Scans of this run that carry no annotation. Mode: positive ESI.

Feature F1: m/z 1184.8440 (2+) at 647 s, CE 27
(86.096 7), (89.393 1), (124.999 2), (146.981 10), (173.499 4), (184.072 100), (185.076 3), (198.088 2), (599.500 5), (600.504 1), (621.423 1), (621.481 28), (622.485 8), (623.489 1), (745.473 23), (746.477 6), (782.564 18), (783.568 6), (804.546 37), (805.550 13)

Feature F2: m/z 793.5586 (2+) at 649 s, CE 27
(86.096 6), (124.999 1), (146.981 14), (184.072 100), (185.076 2), (588.502 1), (599.499 4), (603.530 3), (604.534 27), (609.481 1), (610.485 10), (621.481 31), (622.485 4), (734.477 7), (745.473 18), (746.477 4), (782.564 11), (783.567 2), (793.551 8), (804.546 24), (805.550 4)

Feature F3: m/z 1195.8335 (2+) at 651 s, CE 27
(82.832 2), (86.096 13), (89.393 3), (89.396 2), (146.981 20), (173.497 6), (173.506 2), (198.087 4), (465.237 2), (563.224 17), (564.228 14), (599.499 9), (600.503 2), (619.285 9), (620.289 9), (621.481 75), (622.484 23), (675.349 7), (676.352 11), (729.284 11), (730.289 17), (731.411 9), (732.414 13), (745.473 63), (746.476 20), (785.349 6), (786.351 9), (788.481 4), (804.546 100), (805.549 31), (806.555 4), (841.412 2), (842.416 4), (844.538 4), (898.478 2), (900.602 5)

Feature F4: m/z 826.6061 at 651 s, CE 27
(86.096 2), (184.072 100), (758.469 1), (782.565 8)

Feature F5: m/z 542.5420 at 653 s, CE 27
(256.262 6), (257.265 8), (258.268 4), (283.261 2), (284.265 3), (284.293 2), (285.268 2), (285.296 4), (286.299 3), (311.292 2), (312.296 6), (313.299 5), (542.538 100)

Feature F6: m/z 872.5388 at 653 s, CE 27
(81.069 2), (86.096 11), (89.059 3), (133.085 3), (146.981 28), (148.827 3), (148.837 3), (148.848 5), (148.859 3), (148.870 2), (184.072 12), (206.189 3), (234.220 3), (379.190 3), (465.236 5), (499.736 2), (562.488 2), (575.499 10), (599.499 22), (609.176 2), (621.482 100), (745.472 49), (770.490 3), (786.717 2), (804.546 55)

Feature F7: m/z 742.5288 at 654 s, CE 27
(81.070 4), (83.085 2), (93.069 1), (95.085 5), (97.101 2), (107.085 1), (109.101 3), (121.101 2), (123.116 2), (135.116 2), (137.132 1), (149.132 1), (163.147 1), (184.072 1), (247.241 1), (263.235 3), (265.251 4), (306.277 2), (337.272 1), (339.287 1), (601.515 100)

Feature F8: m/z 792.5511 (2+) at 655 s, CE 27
(86.096 2), (95.085 1), (146.981 6), (173.501 1), (184.072 12), (263.235 1), (337.271 1), (575.499 1), (587.502 3), (603.531 100), (605.538 1), (607.543 1), (609.482 17), (651.531 2), (733.473 13), (792.544 15)

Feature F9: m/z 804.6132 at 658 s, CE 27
(81.070 1), (86.096 14), (95.085 2), (109.101 1), (146.981 50), (184.072 26), (197.080 13), (465.235 4), (502.326 1), (599.500 20), (604.534 2), (621.482 100), (745.474 30)

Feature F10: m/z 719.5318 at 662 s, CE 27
(81.070 3), (82.073 1), (83.085 2), (86.096 1), (95.085 5), (96.088 2), (97.101 2), (109.101 3), (110.104 1), (123.116 2), (124.120 2), (137.132 1), (184.072 47), (185.076 2), (239.235 1), (240.239 2), (263.235 1), (264.239 2), (307.281 1), (314.276 1), (575.499 2), (576.503 26), (577.507 18), (578.509 100)

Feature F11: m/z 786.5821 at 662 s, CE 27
(86.060 2), (86.096 4), (124.999 2), (167.979 2), (184.072 100), (185.076 23), (185.989 1), (186.076 21), (187.080 4), (439.219 2), (441.235 1), (504.243 2), (506.259 2), (601.515 16), (603.531 3), (786.580 3)

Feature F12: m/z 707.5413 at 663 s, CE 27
(86.096 2), (124.999 2), (184.072 100), (185.076 24), (186.076 17), (187.080 5), (566.549 1), (578.521 2), (707.539 2)

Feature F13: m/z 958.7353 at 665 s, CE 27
(81.069 3), (107.085 5), (109.100 4), (133.100 4), (148.833 3), (148.843 9), (148.853 3), (148.865 3), (148.875 3), (185.977 3), (275.198 11), (293.209 100), (536.038 3), (631.489 30), (654.912 3), (659.448 14), (746.743 3), (923.690 10)

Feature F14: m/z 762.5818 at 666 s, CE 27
(86.096 4), (87.099 2), (124.999 2), (164.007 1), (184.072 100), (185.076 45), (186.076 47), (187.080 10), (188.081 2), (577.515 3), (603.532 2), (621.481 1), (762.577 4)

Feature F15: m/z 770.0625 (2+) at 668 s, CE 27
(86.096 3), (146.981 5), (173.499 1), (184.072 100), (185.076 2), (575.501 2), (597.482 10), (598.486 3), (627.532 2), (628.534 29), (629.538 4), (721.473 7), (722.477 3), (758.565 4), (759.569 2), (780.547 10), (781.550 4)

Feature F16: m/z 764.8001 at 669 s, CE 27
(81.069 1), (95.085 2), (120.965 36), (145.997 2), (148.838 1), (148.850 1), (164.007 85), (184.072 3), (185.075 1), (186.076 3), (437.203 1), (439.219 3), (441.234 3), (459.245 1), (575.501 5), (601.515 40), (602.520 1), (623.497 100), (624.501 4), (641.507 3), (721.473 27), (722.475 1)

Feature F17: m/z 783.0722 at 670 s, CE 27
(86.096 3), (124.999 2), (146.981 1), (184.072 100), (185.076 2)

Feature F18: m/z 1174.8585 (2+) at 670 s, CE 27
(86.096 7), (124.999 2), (146.981 10), (173.495 2), (173.505 3), (184.072 100), (185.076 3), (198.087 1), (575.502 1), (597.482 8), (598.485 3), (601.512 3), (623.497 15), (624.500 6), (721.473 8), (722.478 2), (747.489 13), (748.491 4), (758.565 7), (759.567 2), (780.546 12), (781.549 5), (784.580 13), (785.583 4), (806.562 24), (807.566 9), (808.568 1)

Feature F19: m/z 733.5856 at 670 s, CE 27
(86.096 3), (124.999 1), (184.072 100), (185.076 10)

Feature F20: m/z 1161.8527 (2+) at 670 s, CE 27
(86.096 8), (86.726 1), (124.999 2), (146.981 11), (173.500 6), (184.072 100), (185.076 3), (198.088 1), (575.498 3), (597.482 15), (598.485 5), (601.516 2), (623.497 9), (624.500 2), (721.473 16), (722.478 4), (747.488 6), (748.494 1), (758.565 14), (759.569 5), (780.547 25), (781.549 10), (784.579 6), (785.584 3), (806.562 11), (807.566 5)

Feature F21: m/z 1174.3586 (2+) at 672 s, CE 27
(86.096 8), (124.999 2), (146.981 11), (173.499 6), (184.072 100), (185.076 2), (198.087 1), (407.418 1), (575.500 2), (597.482 10), (598.486 3), (601.515 2), (623.497 17), (624.500 4), (721.473 10), (722.476 3), (746.476 1), (747.488 18), (748.491 3), (758.564 8), (759.568 2), (780.547 19), (781.549 5), (782.553 2), (784.580 15), (785.583 3), (798.598 1), (804.546 1), (806.562 30), (806.648 2), (807.566 6)

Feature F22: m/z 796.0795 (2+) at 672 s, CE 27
(86.096 6), (124.999 2), (146.981 11), (173.504 1), (184.072 100), (185.076 4), (601.515 4), (602.517 1), (623.497 24), (624.500 9), (625.503 1), (737.447 2), (747.489 15), (748.492 7), (784.580 9), (785.583 4), (806.562 21), (807.565 9)

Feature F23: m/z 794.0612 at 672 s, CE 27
(81.069 2), (86.096 25), (95.085 3), (97.101 1), (107.085 2), (109.100 3), (135.116 2), (146.981 100), (184.072 22), (185.075 2), (233.733 2), (239.236 2), (407.753 2), (465.234 5), (467.251 3), (502.325 1), (575.500 12), (576.503 7), (597.481 52), (598.484 21), (599.491 1), (601.515 15), (602.518 5), (604.535 8), (621.484 2), (623.497 55), (624.500 19), (625.503 2), (627.371 2), (666.476 2), (721.473 22), (722.476 7), (747.488 18), (748.495 6), (780.545 13), (781.548 4)

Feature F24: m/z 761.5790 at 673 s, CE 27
(86.096 3), (87.099 1), (124.999 2), (184.072 100), (185.076 35), (186.076 26), (187.080 3), (761.574 3)

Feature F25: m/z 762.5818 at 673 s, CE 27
(86.096 4), (87.099 1), (124.999 2), (184.072 100), (185.076 42), (186.076 45), (187.080 11), (188.081 2), (577.514 3), (603.529 1), (621.481 1), (762.574 4)

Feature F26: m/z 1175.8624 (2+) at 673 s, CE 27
(86.096 9), (124.999 2), (146.981 11), (173.495 2), (173.504 5), (184.072 100), (185.076 8), (186.077 2), (198.087 2), (576.505 1), (597.481 7), (598.485 5), (599.491 1), (601.517 2), (602.518 1), (623.497 14), (624.500 7), (625.504 3), (721.473 5), (722.477 4), (723.480 2), (747.488 10), (748.493 9), (749.498 3), (758.567 3), (759.565 4), (760.567 1), (780.547 7), (781.549 8), (782.551 4), (784.583 7), (785.583 8), (786.581 4), (806.561 16), (807.565 14), (808.567 6)

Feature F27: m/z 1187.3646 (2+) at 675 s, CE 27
(86.096 6), (89.617 2), (89.728 1), (124.999 1), (146.981 13), (173.494 2), (173.504 6), (184.072 100), (185.076 2), (198.088 2), (519.917 1), (597.484 2), (598.486 3), (601.516 4), (621.478 1), (623.497 29), (623.554 2), (624.499 11), (625.505 2), (708.570 1), (721.473 2), (722.474 2), (747.489 25), (748.492 6), (749.499 3), (780.545 3), (781.551 3), (782.557 2), (784.580 21), (785.585 4), (804.547 2), (806.562 42), (807.565 17), (808.569 6), (1299.315 1), (1923.136 1)

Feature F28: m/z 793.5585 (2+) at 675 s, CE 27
(83.053 3), (86.096 28), (86.726 4), (89.617 4), (137.749 3), (146.981 94), (173.498 17), (184.072 13), (185.075 2), (370.236 2), (465.236 3), (467.250 2), (502.328 3), (575.500 22), (576.504 6), (597.481 98), (598.483 14), (601.516 18), (604.534 22), (622.487 3), (623.497 100), (624.501 16), (666.478 3), (679.051 2), (721.473 71), (722.480 6), (725.552 3), (747.488 70), (748.491 11), (780.546 94), (781.549 17), (793.551 5), (806.562 86), (806.648 4), (807.566 17), (1090.926 2)

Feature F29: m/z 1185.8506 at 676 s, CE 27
(86.096 27), (92.039 2), (146.981 85), (148.828 2), (148.842 5), (148.853 6), (148.864 3), (184.072 9), (187.136 2), (198.087 4), (231.833 2), (250.146 2), (305.179 2), (465.233 4), (575.501 12), (576.502 3), (597.481 49), (598.484 13), (601.515 18), (602.520 6), (621.483 3), (623.497 100), (624.500 25), (633.058 2), (674.037 3), (698.582 2), (721.474 27), (722.475 8), (747.488 41), (748.491 15), (780.546 24), (781.547 10), (806.561 46), (806.639 4), (807.565 14), (904.095 2)

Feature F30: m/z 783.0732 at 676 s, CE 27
(86.096 3), (124.999 2), (146.981 1), (184.072 100), (185.075 2)

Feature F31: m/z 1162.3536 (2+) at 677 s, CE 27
(86.096 5), (124.999 1), (146.981 11), (173.502 6), (184.072 100), (185.075 6), (198.088 1), (407.271 1), (575.501 3), (597.481 12), (598.484 7), (601.517 1), (623.496 7), (624.499 4), (721.473 12), (722.475 7), (723.482 1), (747.488 6), (748.494 3), (758.565 10), (759.568 8), (760.572 1), (780.546 21), (781.549 13), (782.556 4), (784.580 4), (785.582 4), (806.562 8), (807.565 7), (808.569 2), (1425.423 1)

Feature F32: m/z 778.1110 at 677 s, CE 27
(86.964 14), (89.986 13), (146.980 19), (164.007 17), (184.072 100), (391.809 18), (406.071 20), (406.103 28), (492.104 19), (512.541 16), (595.466 25), (637.516 18), (735.486 19)

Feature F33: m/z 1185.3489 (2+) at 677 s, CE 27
(86.096 10), (86.726 3), (89.617 4), (89.619 3), (108.320 2), (131.318 2), (146.981 29), (173.495 10), (173.505 11), (184.072 4), (198.087 2), (263.936 2), (407.221 2), (407.267 3), (407.300 5), (427.672 2), (503.997 2), (575.498 5), (597.482 34), (598.485 6), (601.517 11), (621.476 3), (623.497 60), (624.502 12), (721.472 32), (722.478 5), (745.475 3), (747.488 56), (748.491 9), (780.547 57), (781.548 10), (804.547 3), (806.474 4), (806.561 100), (807.567 16), (1474.028 3)

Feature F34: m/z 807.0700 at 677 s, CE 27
(86.096 16), (95.085 1), (146.981 65), (265.251 1), (465.235 3), (467.250 2), (601.515 23), (602.519 5), (623.497 100), (624.500 21), (747.489 31), (748.492 8)

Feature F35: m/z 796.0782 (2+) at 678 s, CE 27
(86.096 6), (124.999 1), (146.981 11), (173.501 1), (184.072 100), (185.076 4), (601.515 4), (602.518 2), (606.551 2), (623.497 23), (624.500 9), (737.447 1), (747.488 16), (748.492 6), (784.580 10), (785.584 4), (806.562 21), (807.565 9), (808.566 1)

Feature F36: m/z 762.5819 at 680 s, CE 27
(86.096 4), (87.099 1), (124.999 2), (164.007 1), (184.072 100), (185.076 44), (186.076 44), (187.080 11), (188.081 1), (577.514 4), (603.533 1), (621.483 2), (762.579 3)

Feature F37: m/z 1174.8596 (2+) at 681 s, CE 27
(86.096 7), (124.999 2), (146.981 11), (173.500 4), (184.072 100), (185.075 3), (198.088 2), (575.500 1), (597.481 8), (598.485 4), (601.517 2), (623.497 15), (624.500 5), (721.473 9), (722.477 3), (747.488 14), (748.493 5), (758.566 7), (759.564 3), (780.547 15), (781.551 5), (784.581 12), (785.582 4), (806.562 25), (807.565 9)

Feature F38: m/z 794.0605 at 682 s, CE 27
(81.069 2), (86.096 23), (95.085 3), (97.101 2), (109.100 2), (121.101 1), (146.981 100), (184.072 38), (219.173 7), (220.176 2), (441.236 2), (465.234 5), (502.325 1), (570.432 1), (575.499 15), (576.503 6), (597.481 55), (598.485 17), (599.490 2), (601.515 14), (602.519 5), (604.534 4), (605.547 13), (608.555 2), (611.496 3), (621.485 2), (623.497 55), (624.500 19), (625.503 1), (666.478 2), (721.473 19), (722.476 6), (747.489 19), (748.490 7), (780.545 15), (781.551 5)

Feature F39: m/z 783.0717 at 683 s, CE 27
(86.096 4), (124.999 2), (146.981 1), (184.072 100), (185.075 2)

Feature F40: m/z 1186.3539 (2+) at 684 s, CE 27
(86.096 21), (146.981 56), (173.496 11), (173.505 14), (184.064 3), (184.072 26), (198.088 4), (253.573 3), (337.271 9), (341.031 3), (407.418 4), (431.060 3), (575.501 6), (597.482 46), (598.484 27), (599.492 3), (601.513 13), (602.519 8), (621.480 4), (623.497 75), (624.500 42), (625.505 9), (721.474 30), (722.476 18), (747.488 60), (748.490 35), (749.495 5), (780.546 50), (781.549 32), (782.555 9), (804.543 5), (806.562 100), (806.648 4), (807.565 64), (808.568 14), (1933.153 3)

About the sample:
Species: Helicoverpa armigera
Instrument: Thermo Fusion Tribrid Orbitrap
Method: positive mode
Medium: artificial diet
Material: whole larvae
Time: early response (0.5-6 h)
Treatment: artificial diet (control)
Run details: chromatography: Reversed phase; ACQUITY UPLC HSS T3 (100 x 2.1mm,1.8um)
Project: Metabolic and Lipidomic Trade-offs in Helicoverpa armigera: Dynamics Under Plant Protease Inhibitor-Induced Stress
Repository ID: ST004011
